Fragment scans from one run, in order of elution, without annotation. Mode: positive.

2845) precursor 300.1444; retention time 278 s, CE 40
STRONG, over 33%: 106.0657 300.1451
MEDIUM, 8 to 33%: 93.0581
WEAK, up to 8%: 89.0604 282.1355

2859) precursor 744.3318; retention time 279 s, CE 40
STRONG, over 33%: 301.8038 744.3306
MEDIUM, 8 to 33%: 91.9361 93.8854 99.9182 114.8669 131.9073 243.2368 272.7901 301.7709

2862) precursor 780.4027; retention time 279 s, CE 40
STRONG, over 33%: 59.0613
MEDIUM, 8 to 33%: 184.0737 301.7898
WEAK, up to 8%: 86.0974 102.1287 125.0004

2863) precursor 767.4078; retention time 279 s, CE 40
STRONG, over 33%: 58.9473 74.0974 88.1133 92.0989 102.1288 301.7847 691.4231

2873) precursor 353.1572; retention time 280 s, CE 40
STRONG, over 33%: 353.1575
MEDIUM, 8 to 33%: 301.7742 301.8107
WEAK, up to 8%: 102.1286 154.1415

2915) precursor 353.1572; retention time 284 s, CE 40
STRONG, over 33%: 353.1574
MEDIUM, 8 to 33%: 301.7950
WEAK, up to 8%: 154.1237 201.1195 230.2539 295.2558 337.8653

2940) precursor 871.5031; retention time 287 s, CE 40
STRONG, over 33%: 198.9743 786.5278
MEDIUM, 8 to 33%: 216.9852 301.7778 301.8122
WEAK, up to 8%: 89.0510 124.9381 176.9934 281.2730 699.3524

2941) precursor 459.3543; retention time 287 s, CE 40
STRONG, over 33%: 59.0613
WEAK, up to 8%: 86.0215 147.0712 244.0209 341.2455

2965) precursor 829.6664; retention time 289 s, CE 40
STRONG, over 33%: 88.1129
WEAK, up to 8%: 301.8074

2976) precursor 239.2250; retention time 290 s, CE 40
STRONG, over 33%: 220.4721

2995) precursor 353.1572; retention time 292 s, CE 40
STRONG, over 33%: 353.1578
WEAK, up to 8%: 165.0712 269.1831 301.7956 310.7833

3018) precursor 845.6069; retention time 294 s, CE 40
STRONG, over 33%: 86.0973 146.9825 701.5534 760.6251
MEDIUM, 8 to 33%: 62.0440 71.0740 237.2402 301.7768 301.8185 577.5643 674.5077

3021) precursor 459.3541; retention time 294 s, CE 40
STRONG, over 33%: 59.0614
MEDIUM, 8 to 33%: 301.8152
WEAK, up to 8%: 77.0006 301.7788

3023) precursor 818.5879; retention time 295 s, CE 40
STRONG, over 33%: 86.0974 146.9829 301.8031 701.5562 760.6273
MEDIUM, 8 to 33%: 65.8817 102.1299 253.9528 347.8636 350.8714 577.5723

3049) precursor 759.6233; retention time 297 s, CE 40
STRONG, over 33%: 86.0973 146.9829 184.0738 570.5504 700.5522
MEDIUM, 8 to 33%: 56.0506 59.0615 67.0554 71.0738 125.0006 185.0774 301.7802 576.5586 759.6181

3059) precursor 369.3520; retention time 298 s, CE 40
STRONG, over 33%: 81.0712 95.0867 147.1179 161.1336 369.3485
MEDIUM, 8 to 33%: 57.0710 67.0553 69.0711 79.0555 93.0709 105.0710 107.0867 109.1026 133.1019 135.1178 301.7925 306.2796 324.3279

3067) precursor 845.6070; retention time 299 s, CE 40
STRONG, over 33%: 86.0972 146.9824 301.8097 701.5533 760.6322
MEDIUM, 8 to 33%: 81.0710 96.9250 134.8675 298.9649 490.6622 564.1017

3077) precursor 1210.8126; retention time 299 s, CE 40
STRONG, over 33%: 259.1697
MEDIUM, 8 to 33%: 188.0838 203.1068
WEAK, up to 8%: 163.1121 219.1750

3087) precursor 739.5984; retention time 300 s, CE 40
STRONG, over 33%: 184.0737
MEDIUM, 8 to 33%: 86.0973 125.0003 185.0773
WEAK, up to 8%: 60.0817

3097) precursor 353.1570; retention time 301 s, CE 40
STRONG, over 33%: 353.1579
MEDIUM, 8 to 33%: 301.8001
WEAK, up to 8%: 214.8019 253.0636

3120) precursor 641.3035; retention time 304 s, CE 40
STRONG, over 33%: 57.0710 301.7917 525.4702 606.5546 627.2576

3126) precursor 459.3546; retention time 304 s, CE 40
STRONG, over 33%: 59.0614
WEAK, up to 8%: 88.1126 89.0604 301.7844

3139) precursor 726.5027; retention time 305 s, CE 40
STRONG, over 33%: 102.1284
MEDIUM, 8 to 33%: 301.7981
WEAK, up to 8%: 60.0818

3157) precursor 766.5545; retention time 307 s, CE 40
STRONG, over 33%: 88.1129

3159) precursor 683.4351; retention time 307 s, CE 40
STRONG, over 33%: 59.0613
MEDIUM, 8 to 33%: 301.7847
WEAK, up to 8%: 301.8226

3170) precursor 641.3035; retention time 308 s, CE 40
STRONG, over 33%: 110.9970 301.8101
MEDIUM, 8 to 33%: 59.5915 62.6155 65.3735 65.7121 71.0862 71.1390 71.1929 128.7586 144.6008

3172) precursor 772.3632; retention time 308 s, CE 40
STRONG, over 33%: 772.3602
MEDIUM, 8 to 33%: 111.8998 350.6893 351.0562 474.9589

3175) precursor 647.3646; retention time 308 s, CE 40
STRONG, over 33%: 301.8071 647.3633
MEDIUM, 8 to 33%: 56.2394 61.8553 65.4518 74.7630 100.8142 148.7260 244.3430 291.1546

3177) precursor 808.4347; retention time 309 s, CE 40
STRONG, over 33%: 59.0613 184.0737
MEDIUM, 8 to 33%: 86.0974 125.0004
WEAK, up to 8%: 60.0817

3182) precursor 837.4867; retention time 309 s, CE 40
STRONG, over 33%: 88.1129
WEAK, up to 8%: 184.0747

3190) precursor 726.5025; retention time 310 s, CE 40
STRONG, over 33%: 102.1284
MEDIUM, 8 to 33%: 60.0817

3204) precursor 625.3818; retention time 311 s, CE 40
STRONG, over 33%: 57.0709 345.0692 401.1321 457.1949 513.2588 569.3210
MEDIUM, 8 to 33%: 269.0381 625.3788
WEAK, up to 8%: 136.1149 147.1182 216.2309 301.8050

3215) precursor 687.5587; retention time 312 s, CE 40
STRONG, over 33%: 102.1284
WEAK, up to 8%: 60.0818

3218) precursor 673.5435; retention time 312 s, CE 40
STRONG, over 33%: 88.1129
WEAK, up to 8%: 301.7963

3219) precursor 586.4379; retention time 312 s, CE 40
STRONG, over 33%: 57.0708 250.0623 301.7908 306.1262 362.1903 418.2502 474.3154 530.3765 586.4374
MEDIUM, 8 to 33%: 108.0698 131.9448 174.0318

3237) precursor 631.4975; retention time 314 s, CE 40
STRONG, over 33%: 57.0708 301.7958 306.1255 362.1879 418.2502 474.3132 530.3749 586.4412
MEDIUM, 8 to 33%: 67.0006 126.0080 250.0632 377.1370

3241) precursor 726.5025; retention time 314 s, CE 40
STRONG, over 33%: 102.1284
MEDIUM, 8 to 33%: 60.0817

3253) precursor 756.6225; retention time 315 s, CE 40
STRONG, over 33%: 86.0972 184.0737 185.0771
MEDIUM, 8 to 33%: 87.1006 125.0004 186.0782
WEAK, up to 8%: 60.0818 127.0043

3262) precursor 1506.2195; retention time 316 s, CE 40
STRONG, over 33%: 184.0737
MEDIUM, 8 to 33%: 125.0002 753.6149 1506.2234

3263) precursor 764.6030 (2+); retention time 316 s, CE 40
STRONG, over 33%: 184.0737 775.5965
MEDIUM, 8 to 33%: 125.0002 146.9819 716.5201 753.6138
WEAK, up to 8%: 511.3929 592.5297 776.5931

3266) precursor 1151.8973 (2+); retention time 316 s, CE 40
STRONG, over 33%: 775.5962 776.5992
MEDIUM, 8 to 33%: 592.5303 716.5225 717.5279 1528.2074 1529.2036
WEAK, up to 8%: 301.7926 570.5487 593.5351 777.6031 1530.1993

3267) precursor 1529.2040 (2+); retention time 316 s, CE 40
STRONG, over 33%: 775.5959 776.5995 1529.2057
MEDIUM, 8 to 33%: 592.5286 716.5211
WEAK, up to 8%: 570.5467 571.5498 593.5331 717.5243 767.6287 777.6060

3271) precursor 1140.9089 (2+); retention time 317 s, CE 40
STRONG, over 33%: 184.0737 775.5969
MEDIUM, 8 to 33%: 716.5225 753.6147 754.6193 776.6012 1506.2246 1507.2192
WEAK, up to 8%: 185.0768 301.7839 592.5302 1528.2014 1529.2001

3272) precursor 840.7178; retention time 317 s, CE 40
STRONG, over 33%: 184.0738
MEDIUM, 8 to 33%: 86.0973 125.0003 301.7817
WEAK, up to 8%: 60.0818 71.0740 753.6104

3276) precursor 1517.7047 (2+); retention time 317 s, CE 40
STRONG, over 33%: 1517.6936
MEDIUM, 8 to 33%: 464.3135 511.3900 753.6149 775.5959 1141.3995 1506.2239 1507.2169 1528.2037 1529.2012
WEAK, up to 8%: 301.8030 452.3181 512.3931 716.5167 754.6209 776.5946 1140.9084 1141.8945

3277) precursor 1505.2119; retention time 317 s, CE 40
STRONG, over 33%: 184.0736
MEDIUM, 8 to 33%: 125.0002 752.6083 753.6143 1505.2164

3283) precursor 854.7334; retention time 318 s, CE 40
STRONG, over 33%: 86.0973 184.0738
MEDIUM, 8 to 33%: 125.0003
WEAK, up to 8%: 60.0818 753.6143

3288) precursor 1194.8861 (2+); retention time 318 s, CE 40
STRONG, over 33%: 775.5963 776.5995
MEDIUM, 8 to 33%: 592.5268 716.5223 717.5268 1528.1987 1529.1979 1613.2111 1614.1843
WEAK, up to 8%: 301.7814 570.5497 774.5802 777.5953

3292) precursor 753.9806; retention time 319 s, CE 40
STRONG, over 33%: 184.0737
MEDIUM, 8 to 33%: 86.0973 125.0003
WEAK, up to 8%: 60.0817

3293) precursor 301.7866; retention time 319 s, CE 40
STRONG, over 33%: 57.9918 61.0238 106.0665 119.1507

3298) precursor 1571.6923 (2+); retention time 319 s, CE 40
STRONG, over 33%: 775.5968 776.5981 1528.1942 1529.2078
MEDIUM, 8 to 33%: 570.5487 592.5301 593.5336 716.5234 717.5225 777.6025 1530.2188 1613.1572 1614.1947 1615.1744
WEAK, up to 8%: 301.7938 571.5508 671.0208 774.5939

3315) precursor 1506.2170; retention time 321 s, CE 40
STRONG, over 33%: 184.0737
MEDIUM, 8 to 33%: 125.0001 753.6165 1506.2120
WEAK, up to 8%: 301.7993

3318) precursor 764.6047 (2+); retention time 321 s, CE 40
STRONG, over 33%: 184.0736 775.5979
MEDIUM, 8 to 33%: 125.0006 146.9828 219.0042 301.8000 322.1482 634.5559 716.5298 753.6158

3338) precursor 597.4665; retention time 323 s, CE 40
STRONG, over 33%: 597.4691
MEDIUM, 8 to 33%: 88.1131 301.7935
WEAK, up to 8%: 61.3989 186.3683 351.5790 352.4930

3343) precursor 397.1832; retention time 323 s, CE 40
STRONG, over 33%: 397.1830
MEDIUM, 8 to 33%: 66.0923 115.9355 301.7786 301.8133

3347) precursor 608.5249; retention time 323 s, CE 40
STRONG, over 33%: 301.7988
MEDIUM, 8 to 33%: 61.6307 62.1740 74.2866 77.5655 114.8790 149.3175 265.8606 294.6248

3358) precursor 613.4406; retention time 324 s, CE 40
STRONG, over 33%: 301.8032 613.4332
MEDIUM, 8 to 33%: 53.4865 57.2442 73.4207 84.1350 106.0848 114.6647

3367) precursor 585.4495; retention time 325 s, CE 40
STRONG, over 33%: 301.7956 585.4470
MEDIUM, 8 to 33%: 54.0840 76.1095 277.2582 277.7705 488.0639

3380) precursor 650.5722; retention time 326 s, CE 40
STRONG, over 33%: 88.1130
MEDIUM, 8 to 33%: 301.7923

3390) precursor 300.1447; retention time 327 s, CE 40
STRONG, over 33%: 106.0657 300.1449
MEDIUM, 8 to 33%: 93.0580
WEAK, up to 8%: 89.0606 282.1311

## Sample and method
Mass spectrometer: Thermo Q Exactive HF hybrid Orbitrap
Run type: blank
Study: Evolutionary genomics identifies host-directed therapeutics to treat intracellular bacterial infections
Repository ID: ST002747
